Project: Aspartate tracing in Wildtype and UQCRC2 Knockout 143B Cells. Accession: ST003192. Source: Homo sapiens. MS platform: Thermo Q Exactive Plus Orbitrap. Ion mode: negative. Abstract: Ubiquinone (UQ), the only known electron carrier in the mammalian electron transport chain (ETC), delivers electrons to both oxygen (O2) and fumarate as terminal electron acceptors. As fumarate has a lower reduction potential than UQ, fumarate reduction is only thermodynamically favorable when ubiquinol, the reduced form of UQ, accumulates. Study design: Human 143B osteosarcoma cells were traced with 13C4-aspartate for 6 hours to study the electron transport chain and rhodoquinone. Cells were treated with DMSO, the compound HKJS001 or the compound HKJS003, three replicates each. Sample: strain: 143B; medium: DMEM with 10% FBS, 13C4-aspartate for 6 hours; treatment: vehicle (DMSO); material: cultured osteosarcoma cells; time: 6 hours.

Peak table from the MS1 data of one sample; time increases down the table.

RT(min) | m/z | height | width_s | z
0.59 | 82.953 | 1.7e5 | 82 | -
0.59 | 118.040 | 3.5e4 | 9 | -
0.59 | 92.024 | 3.5e4 | 17 | -
0.59 | 154.050 | 2.3e4 | 18 | -
0.62 | 148.050 | 4.1e4 | 10 | -
0.62 | 126.018 | 2.4e4 | 12 | -
0.64 | 183.065 | 3.3e4 | 6 | -
0.64 | 198.113 | 2.6e4 | 38 | -
0.64 | 149.096 | 2.5e4 | 28 | -
0.64 | 181.122 | 2.5e4 | 18 | -
0.67 | 201.149 | 3.3e4 | 15 | -
0.67 | 172.957 | 2.9e4 | 13 | -
0.67 | 132.867 | 2.7e4 | 15 | -
0.67 | 91.039 | 2.3e4 | 32 | -
0.69 | 108.020 | 5.1e4 | 7 | -
0.72 | 157.128 | 8.9e4 | 54 | -
0.72 | 209.948 | 3.6e4 | 42 | -
0.74 | 197.081 | 2.7e4 | 9 | -
0.76 | 127.075 | 1.5e5 | 165 | -
0.76 | 157.116 | 9.3e4 | 34 | -
0.76 | 130.991 | 2.4e4 | 41 | -
0.76 | 186.121 | 2.4e4 | 32 | -
0.79 | 93.030 | 4.1e4 | 7 | -
0.79 | 125.899 | 3.3e4 | 20 | -
0.79 | 163.075 | 2.8e4 | 29 | -
0.81 | 113.034 | 2.5e4 | 25 | -
0.84 | 107.035 | 1.6e5 | 6 | -
0.84 | 120.055 | 7.8e4 | 6 | -
0.84 | 91.029 | 6.4e4 | 15 | -
0.86 | 108.020 | 5.0e4 | 6 | -
0.86 | 193.086 | 2.4e4 | 35 | -
0.89 | 159.893 | 3.6e4 | 32 | -
0.89 | 179.055 | 3.2e4 | 9 | -
0.91 | 125.899 | 3.9e4 | 16 | -
0.91 | 214.189 | 3.4e4 | 48 | -
0.91 | 131.089 | 3.0e4 | 22 | -
0.93 | 98.023 | 2.0e5 | 73 | -
0.93 | 157.129 | 9.4e4 | 67 | -
0.93 | 126.091 | 4.3e4 | 19 | -
0.93 | 138.055 | 2.5e4 | 29 | -
0.96 | 121.039 | 2.1e5 | 34 | -
0.96 | 123.007 | 2.6e4 | 16 | -
0.98 | 157.116 | 9.8e4 | 19 | -
0.98 | 108.020 | 5.3e4 | 15 | -
0.98 | 157.186 | 2.5e4 | 18 | -
1.01 | 116.070 | 1.6e5 | 15 | -
1.01 | 137.034 | 4.8e4 | 32 | -
1.01 | 165.055 | 4.3e4 | 58 | -
1.01 | 81.044 | 4.1e4 | 28 | -
1.01 | 93.029 | 3.7e4 | 6 | -
1.01 | 157.131 | 3.7e4 | 26 | -
1.01 | 149.060 | 3.5e4 | 35 | -
1.01 | 150.066 | 3.0e4 | 6 | -
1.01 | 112.998 | 2.7e4 | 25 | -
1.01 | 183.065 | 2.7e4 | 32 | -
1.01 | 150.091 | 2.6e4 | 18 | -
1.01 | 209.117 | 2.6e4 | 15 | -
1.01 | 161.893 | 2.3e4 | 9 | -
1.01 | 122.060 | 2.3e4 | 9 | -
1.03 | 114.935 | 6.0e4 | 15 | -
1.03 | 99.080 | 3.6e4 | 57 | -
1.06 | 116.933 | 4.1e4 | 25 | -
1.06 | 195.102 | 3.2e4 | 26 | -
1.06 | 157.057 | 2.4e4 | 28 | -
1.08 | 197.081 | 2.4e4 | 26 | -
1.08 | 161.912 | 2.3e4 | 16 | -
1.11 | 132.867 | 4.9e4 | 20 | -
1.11 | 141.018 | 4.1e4 | 31 | -
1.11 | 156.138 | 3.4e4 | 19 | -
1.11 | 127.896 | 3.0e4 | 7 | -
1.13 | 157.115 | 9.4e4 | 29 | -
1.13 | 172.957 | 3.9e4 | 36 | -
1.13 | 140.034 | 2.5e4 | 25 | -
1.15 | 125.899 | 4.7e4 | 9 | -
1.15 | 118.050 | 4.5e4 | 39 | -
1.15 | 195.138 | 3.8e4 | 57 | -
1.15 | 120.044 | 3.6e4 | 38 | -
1.15 | 105.935 | 3.6e4 | 26 | -
1.15 | 187.106 | 3.1e4 | 12 | -
1.18 | 177.091 | 3.1e4 | 70 | -
1.18 | 169.833 | 2.9e4 | 19 | -
1.18 | 157.186 | 2.3e4 | 22 | -
1.20 | 108.020 | 4.6e4 | 6 | -
1.20 | 167.836 | 2.7e4 | 16 | -
1.23 | 156.894 | 3.2e4 | 19 | -
1.23 | 93.000 | 2.4e4 | 23 | -
1.25 | 118.040 | 3.6e4 | 16 | -
1.25 | 215.128 | 3.5e4 | 57 | -
1.25 | 164.107 | 3.0e4 | 19 | -
1.25 | 163.075 | 2.6e4 | 7 | -
1.25 | 99.019 | 2.5e4 | 29 | -
1.25 | 139.112 | 2.3e4 | 15 | -
1.28 | 186.084 | 2.7e4 | 10 | -
1.28 | 157.142 | 2.5e4 | 9 | -
1.30 | 154.946 | 2.6e4 | 9 | -
1.30 | 167.053 | 2.5e4 | 7 | -
1.32 | 107.035 | 1.2e5 | 25 | -
1.32 | 82.040 | 3.6e4 | 17 | -
1.32 | 113.096 | 2.9e4 | 13 | -
1.32 | 179.070 | 2.7e4 | 16 | -
1.32 | 129.037 | 2.4e4 | 25 | -
1.32 | 84.989 | 2.4e4 | 12 | -
1.32 | 113.034 | 2.4e4 | 7 | -
1.35 | 125.899 | 4.4e4 | 7 | -
1.35 | 134.035 | 3.4e4 | 7 | -
1.35 | 81.044 | 3.1e4 | 10 | -
1.35 | 208.097 | 2.9e4 | 32 | -
1.37 | 88.039 | 1.7e5 | 149 | -
1.37 | 157.131 | 4.2e4 | 17 | -
1.37 | 150.066 | 2.8e4 | 7 | -
1.37 | 136.890 | 2.7e4 | 10 | -
1.40 | 835.534 | 1.8e5 | 10 | -
1.40 | 865.503 | 1.6e5 | 9 | 1
1.40 | 819.518 | 1.5e5 | 9 | 1
1.40 | 810.531 | 7.4e4 | 12 | -
1.40 | 881.518 | 6.3e4 | 7 | -
1.40 | 841.502 | 5.6e4 | 7 | -
1.40 | 909.550 | 5.0e4 | 6 | -
1.40 | 661.439 | 1.8e5 | 6 | 1
1.40 | 465.304 | 1.1e5 | 7 | 1
1.40 | 393.768 | 7.2e4 | 9 | -
1.40 | 417.768 | 6.0e4 | 10 | 2
1.40 | 489.277 | 5.2e4 | 10 | 1
1.42 | 857.519 | 2.1e5 | 9 | 1
1.42 | 861.550 | 2.0e5 | 9 | 1
1.42 | 834.529 | 1.9e5 | 9 | -
1.42 | 760.513 | 1.7e5 | 10 | 1
1.42 | 788.547 | 1.6e5 | 13 | 1
1.42 | 786.530 | 1.4e5 | 10 | 1
1.42 | 132.055 | 9.9e4 | 19 | -
1.42 | 833.519 | 8.8e4 | 9 | -
1.42 | 775.549 | 8.3e4 | 14 | -
1.42 | 773.534 | 7.9e4 | 10 | -
1.42 | 707.524 | 5.4e4 | 7 | -
1.42 | 721.503 | 4.5e4 | 6 | -
1.42 | 98.396 | 3.5e4 | 6 | -
1.42 | 418.776 | 3.3e4 | 9 | 2
1.42 | 832.512 | 3.2e4 | 6 | -
1.43 | 365.342 | 9.3e4 | 8 | 1
1.43 | 421.226 | 8.5e4 | 19 | 1
1.43 | 392.760 | 7.2e4 | 9 | 2
1.43 | 416.761 | 5.4e4 | 8 | 2
1.43 | 404.760 | 3.3e4 | 9 | 2
1.43 | 381.246 | 3.2e4 | 10 | -
1.43 | 534.262 | 2.8e4 | 7 | -
1.45 | 836.543 | 2.1e5 | 10 | 1
1.45 | 838.560 | 9.5e4 | 12 | 1
1.45 | 379.753 | 7.9e4 | 8 | 2
1.45 | 812.546 | 6.2e4 | 9 | -
1.45 | 714.508 | 5.6e4 | 16 | -
1.45 | 772.529 | 4.4e4 | 13 | -
1.45 | 720.497 | 3.8e4 | 9 | -
1.45 | 698.557 | 3.2e4 | 10 | 1
1.45 | 351.221 | 3.1e4 | 22 | -
1.45 | 547.283 | 2.8e4 | 7 | -
1.45 | 353.215 | 9.2e4 | 13 | 1
1.45 | 599.500 | 9.1e4 | 10 | 1
1.45 | 508.473 | 7.0e4 | 9 | 1
1.45 | 688.492 | 5.1e4 | 16 | 1
1.45 | 522.488 | 4.5e4 | 9 | 1
1.45 | 394.270 | 4.2e4 | 10 | -
1.45 | 367.231 | 3.9e4 | 13 | 1
1.45 | 280.236 | 2.7e4 | 25 | -
1.45 | 381.231 | 2.6e4 | 22 | -
1.47 | 746.513 | 2.0e5 | 13 | -
1.47 | 738.509 | 1.4e5 | 10 | 1
1.47 | 774.544 | 9.4e4 | 17 | -
1.47 | 562.520 | 8.5e4 | 10 | 1
1.47 | 890.555 | 8.3e4 | 10 | -
1.47 | 740.523 | 6.5e4 | 13 | -
1.47 | 303.232 | 6.1e4 | 13 | 1
1.47 | 916.570 | 6.0e4 | 7 | 1
1.47 | 914.552 | 3.8e4 | 7 | -
1.47 | 555.272 | 3.5e4 | 17 | 1
1.47 | 343.321 | 3.0e4 | 12 | -
1.47 | 405.768 | 3.0e4 | 7 | -
1.47 | 395.246 | 2.4e4 | 13 | -
1.47 | 327.180 | 1.7e5 | 22 | -
1.47 | 538.519 | 5.5e4 | 10 | 1
1.47 | 307.194 | 5.0e4 | 26 | -
1.47 | 285.222 | 4.8e4 | 11 | -
1.47 | 329.248 | 4.0e4 | 13 | 1
1.47 | 337.205 | 3.7e4 | 23 | -
1.47 | 695.464 | 3.3e4 | 16 | 1
1.47 | 564.536 | 2.9e4 | 12 | 1
1.47 | 597.484 | 2.5e4 | 10 | -
1.49 | 790.538 | 1.2e5 | 14 | 1
1.49 | 852.576 | 1.1e5 | 14 | 1
1.49 | 816.539 | 9.9e4 | 12 | 1
1.49 | 840.539 | 9.9e4 | 13 | 1
1.49 | 388.252 | 6.4e4 | 16 | 1
1.49 | 309.222 | 4.6e4 | 13 | 1
1.49 | 309.279 | 4.6e4 | 29 | -
1.49 | 327.232 | 4.4e4 | 10 | -
1.49 | 802.560 | 4.4e4 | 13 | -
1.49 | 341.206 | 4.4e4 | 18 | -
1.49 | 736.530 | 3.7e4 | 9 | -
1.49 | 93.036 | 3.7e4 | 6 | -
1.49 | 305.248 | 3.1e4 | 12 | -
1.49 | 715.512 | 2.9e4 | 10 | -
